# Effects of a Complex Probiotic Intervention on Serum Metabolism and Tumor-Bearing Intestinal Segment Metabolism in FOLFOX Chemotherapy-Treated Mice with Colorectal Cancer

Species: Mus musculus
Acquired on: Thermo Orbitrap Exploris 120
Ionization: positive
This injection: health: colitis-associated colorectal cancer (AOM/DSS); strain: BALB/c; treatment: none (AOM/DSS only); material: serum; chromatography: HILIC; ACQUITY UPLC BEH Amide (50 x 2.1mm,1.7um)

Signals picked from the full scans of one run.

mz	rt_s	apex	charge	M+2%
805.626	27	1.5e6	-	-
212.149	27	1.3e6	-	-
689.559	27	1.3e6	-	-
87.512	27	1.3e6	-	-
133.086	27	1.2e6	-	-
786.647	27	1.2e6	-	-
170.071	27	9.9e5	-	-
177.112	27	4.9e5	-	-
759.643	27	4.6e5	-	-
426.358	27	4.0e5	-	-
717.592	27	3.5e5	-	-
448.342	27	2.8e5	-	-
84.044	27	2.3e5	-	-
284.207	28	2.8e6	1	-
785.654	28	2.1e6	-	-
277.105	28	2.0e6	-	-
809.651	28	1.2e6	-	-
173.078	28	1.1e6	-	-
331.155	28	1.0e6	1	-
729.592	28	9.9e5	-	-
78.175	28	9.2e5	-	-
193.122	28	8.0e5	-	-
581.240	28	7.8e5	-	-
168.123	28	7.2e5	-	-
757.626	28	6.5e5	-	-
90.410	28	6.1e5	-	-
835.664	28	5.1e5	1	-
801.681	28	4.5e5	-	-
610.184	28	4.0e5	-	-
78.287	28	3.9e5	-	-
118.086	28	3.7e5	-	-
226.159	28	3.5e5	-	-
90.521	28	3.1e5	-	-
90.186	28	2.7e5	-	-
788.664	28	2.5e5	-	-
450.379	29	2.7e6	-	-
321.131	29	1.8e6	-	-
299.149	29	1.7e6	-	-
337.105	29	1.1e6	-	-
165.076	29	9.0e5	-	-
702.564	29	8.1e5	-	-
279.232	29	7.8e5	-	-
730.580	29	7.7e5	-	-
337.235	29	7.6e5	-	-
306.264	29	6.9e5	-	-
328.233	29	6.0e5	-	-
305.157	29	5.3e5	-	-
370.259	29	5.0e5	-	-
451.165	29	4.9e5	-	-
178.090	29	4.7e5	-	-
756.592	29	4.4e5	-	-
135.044	29	3.8e5	-	-
799.544	29	3.6e5	-	-
851.634	29	2.3e5	-	-
592.493	29	1.9e5	-	-
727.575	29	1.8e5	-	-
174.128	29	1.7e5	-	-
298.274	29	9.1e5	-	-
280.263	29	9.0e5	-	-
398.290	29	8.5e5	-	-
235.108	29	5.8e5	-	-
335.221	29	4.4e5	-	-
620.524	29	1.5e5	-	-
90.067	30	1.6e6	-	-
327.201	30	1.3e6	-	-
185.128	30	1.1e6	-	-
494.405	30	8.6e5	-	-
825.560	30	7.1e5	-	-
820.584	30	4.2e5	1	-
237.149	30	4.0e5	-	-
822.596	30	2.7e5	-	-
307.108	30	2.5e5	-	-
726.560	30	2.2e5	-	-
111.092	30	1.5e5	-	-
188.967	31	1.2e6	-	-
130.086	31	1.1e6	-	-
111.055	31	1.1e6	-	-
90.179	31	1.0e6	-	-
108.056	31	8.1e5	-	-
719.585	31	5.9e5	-	-
231.014	31	5.2e5	-	-
720.590	31	4.7e5	-	-
577.483	31	4.1e5	-	-
165.051	31	2.4e5	-	-
147.055	31	2.2e5	-	-
716.567	31	2.6e6	-	-
84.510	31	2.0e6	-	-
344.189	31	1.0e6	-	-
251.128	31	9.6e5	-	-
116.071	31	5.8e5	-	-
244.263	31	5.5e5	-	-
177.066	31	4.6e5	-	-
181.028	31	4.4e5	-	-
249.025	31	4.3e5	-	-
559.472	31	4.2e5	-	-
371.227	31	4.0e5	-	-
140.118	31	3.4e5	-	-
714.551	31	2.5e5	-	-
685.204	31	2.2e5	-	-
900.684	32	2.7e6	1	-
